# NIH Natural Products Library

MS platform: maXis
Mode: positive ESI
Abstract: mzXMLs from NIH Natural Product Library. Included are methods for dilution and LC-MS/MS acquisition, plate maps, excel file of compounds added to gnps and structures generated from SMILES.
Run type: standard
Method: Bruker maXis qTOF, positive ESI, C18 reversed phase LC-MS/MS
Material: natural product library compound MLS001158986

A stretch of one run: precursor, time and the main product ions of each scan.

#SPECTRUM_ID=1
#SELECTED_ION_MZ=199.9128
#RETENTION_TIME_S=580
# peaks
(106.992, 0.362) / (113.963, 1.000) / (114.953, 0.426) / (115.980, 0.362) / (117.930, 0.394) / (128.948, 0.404)
(130.949, 0.351) / (130.972, 0.436) / (131.975, 0.724) / (132.945, 0.468) / (133.903, 0.426) / (141.969, 0.351)
(143.067, 0.372) / (148.964, 0.447) / (150.952, 0.287) / (154.076, 0.362) / (156.975, 0.542) / (184.111, 0.627)
END

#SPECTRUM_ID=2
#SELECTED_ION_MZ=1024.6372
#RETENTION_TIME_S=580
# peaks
(101.001, 0.811) / (103.956, 0.315) / (357.221, 0.342) / (370.918, 0.270) / (442.863, 0.324) / (616.305, 0.324)
(674.301, 0.559) / (807.764, 0.414) / (830.291, 0.378) / (853.470, 0.369) / (871.901, 0.315) / (922.003, 0.324)
(962.862, 0.333) / (985.917, 0.279) / (987.148, 0.496) / (1001.287, 0.279) / (1001.945, 1.000) / (1001.991, 0.333)
(1003.922, 1.000) / (1003.968, 0.559) / (1011.892, 0.297) / (1013.903, 0.288)
END

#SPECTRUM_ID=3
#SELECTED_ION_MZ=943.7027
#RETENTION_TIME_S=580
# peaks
(158.089, 0.308) / (323.173, 0.558) / (474.654, 0.461) / (541.928, 0.558) / (625.325, 0.308) / (631.652, 0.346)
(632.548, 0.481) / (632.783, 0.577) / (655.834, 0.615) / (657.068, 0.827) / (707.581, 0.346) / (724.088, 0.692)
(728.449, 0.885) / (736.529, 0.865) / (770.171, 1.000) / (781.019, 0.481) / (788.518, 0.731) / (799.003, 0.789)
(809.586, 0.615) / (812.795, 0.461) / (922.012, 0.442) / (927.406, 0.461)
END

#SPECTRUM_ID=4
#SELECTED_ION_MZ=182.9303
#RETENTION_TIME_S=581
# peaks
(95.974, 0.173) / (97.969, 1.000) / (98.931, 0.146) / (98.961, 0.155) / (100.934, 0.199) / (100.947, 0.203)
(113.962, 0.181) / (114.954, 0.257) / (116.965, 0.221) / (118.942, 0.575) / (125.962, 0.173) / (128.955, 0.159)
(130.972, 0.203) / (131.960, 0.133) / (142.960, 0.208) / (177.974, 0.173) / (179.894, 0.177)
END

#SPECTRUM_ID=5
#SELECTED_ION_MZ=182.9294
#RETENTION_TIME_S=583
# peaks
(97.967, 1.000) / (98.933, 0.404) / (98.963, 0.515) / (100.930, 0.556) / (101.113, 0.323) / (101.948, 0.455)
(113.963, 0.434) / (114.959, 0.394) / (116.944, 0.535) / (116.970, 0.444) / (117.943, 0.313) / (118.943, 0.394)
(126.967, 0.364) / (127.973, 0.141) / (128.941, 0.505) / (130.965, 0.465) / (161.954, 0.495) / (170.085, 0.313)
(171.034, 0.252)
END

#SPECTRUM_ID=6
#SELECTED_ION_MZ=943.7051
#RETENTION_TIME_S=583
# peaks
(123.000, 0.729) / (161.094, 0.678) / (162.971, 0.864) / (221.091, 0.661) / (365.316, 0.424) / (441.160, 0.458)
(536.019, 0.661) / (585.941, 0.543) / (602.123, 0.814) / (705.164, 0.695) / (708.582, 0.509) / (710.507, 0.678)
(718.177, 0.661) / (726.061, 0.899) / (757.252, 0.780) / (785.107, 0.746) / (797.862, 0.932) / (836.559, 0.509)
(865.589, 0.475) / (867.200, 0.610) / (880.426, 0.509) / (891.890, 1.000)
END

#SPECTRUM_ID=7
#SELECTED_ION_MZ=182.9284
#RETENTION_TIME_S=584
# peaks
(95.051, 0.626) / (97.970, 1.000) / (99.969, 0.549) / (101.931, 0.417) / (101.951, 0.428) / (112.958, 0.439)
(113.964, 0.561) / (115.980, 0.483) / (116.972, 0.417) / (126.965, 0.747) / (131.978, 0.736) / (139.984, 0.417)
(141.957, 0.561) / (159.971, 0.253)
END

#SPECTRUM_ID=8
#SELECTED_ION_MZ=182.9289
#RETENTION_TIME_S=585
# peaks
(97.968, 1.000) / (100.933, 0.552) / (112.952, 0.299) / (113.940, 0.224) / (113.967, 0.299) / (118.944, 0.321)
(125.937, 0.269) / (128.939, 0.291) / (140.871, 0.127) / (141.960, 0.172) / (155.059, 0.291) / (161.911, 0.299)
(170.085, 0.276)
END

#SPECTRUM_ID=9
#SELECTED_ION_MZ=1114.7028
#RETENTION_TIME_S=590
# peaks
(101.967, 0.095) / (111.039, 0.138) / (130.162, 0.131) / (163.012, 0.107) / (172.027, 0.131) / (185.115, 0.083)
(194.033, 1.000) / (195.031, 0.089) / (196.034, 0.584) / (197.038, 0.144) / (203.010, 0.107) / (212.006, 0.122)
(213.996, 0.125) / (330.792, 0.226) / (682.970, 0.122) / (701.248, 0.138) / (821.505, 0.190) / (856.671, 0.095)
(866.585, 0.083) / (884.576, 0.086) / (922.491, 0.083) / (923.005, 0.122)
END

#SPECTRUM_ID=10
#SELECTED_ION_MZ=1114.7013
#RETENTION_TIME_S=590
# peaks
(148.891, 0.132) / (178.012, 0.128) / (192.018, 0.181) / (192.999, 0.169) / (194.034, 1.000) / (194.864, 0.074)
(195.184, 0.078) / (196.036, 0.189) / (196.100, 0.214) / (197.038, 0.132) / (198.106, 0.156) / (212.006, 0.148)
(213.051, 0.136) / (214.999, 0.185) / (347.705, 0.152) / (737.085, 0.177) / (828.709, 0.095) / (850.501, 0.115)
(922.029, 0.140) / (991.938, 0.165)
END

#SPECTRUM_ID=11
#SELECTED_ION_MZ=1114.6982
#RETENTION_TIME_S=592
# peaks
(150.994, 0.190) / (176.026, 0.277) / (191.991, 0.179) / (192.016, 0.308) / (192.993, 0.292) / (194.007, 0.267)
(194.037, 1.000) / (195.034, 0.390) / (196.032, 0.728) / (196.086, 0.190) / (197.035, 0.185) / (197.082, 0.282)
(198.112, 0.220) / (206.019, 0.226) / (212.006, 0.256) / (269.703, 0.205) / (400.379, 0.190) / (570.004, 0.215)
(620.453, 0.164) / (818.707, 0.174) / (838.518, 0.246) / (892.960, 0.215)
END

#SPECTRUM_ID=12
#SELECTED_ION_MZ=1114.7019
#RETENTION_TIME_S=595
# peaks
(107.968, 0.147) / (162.098, 0.147) / (164.821, 0.128) / (172.989, 0.141) / (177.099, 0.160) / (178.017, 0.121)
(184.142, 0.172) / (191.013, 0.125) / (194.034, 1.000) / (195.035, 0.198) / (196.032, 0.355) / (197.040, 0.320)
(322.354, 0.271) / (447.911, 0.083) / (512.763, 0.134) / (566.804, 0.141) / (651.777, 0.115) / (689.042, 0.093)
(724.002, 0.093) / (789.976, 0.105) / (906.559, 0.137) / (1107.677, 0.096)
END

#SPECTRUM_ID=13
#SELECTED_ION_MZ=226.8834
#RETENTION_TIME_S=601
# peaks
(100.902, 0.491) / (101.936, 0.164) / (113.931, 0.448) / (115.906, 0.535) / (116.935, 0.388) / (118.927, 0.362)
(128.927, 0.293) / (131.929, 0.319) / (135.901, 0.164) / (138.920, 1.000) / (168.884, 0.259) / (169.889, 0.336)
(174.934, 0.517) / (178.870, 0.267) / (179.037, 0.319) / (184.810, 0.396) / (184.905, 0.354) / (186.081, 0.431)
(212.859, 0.379) / (223.076, 0.319)
END
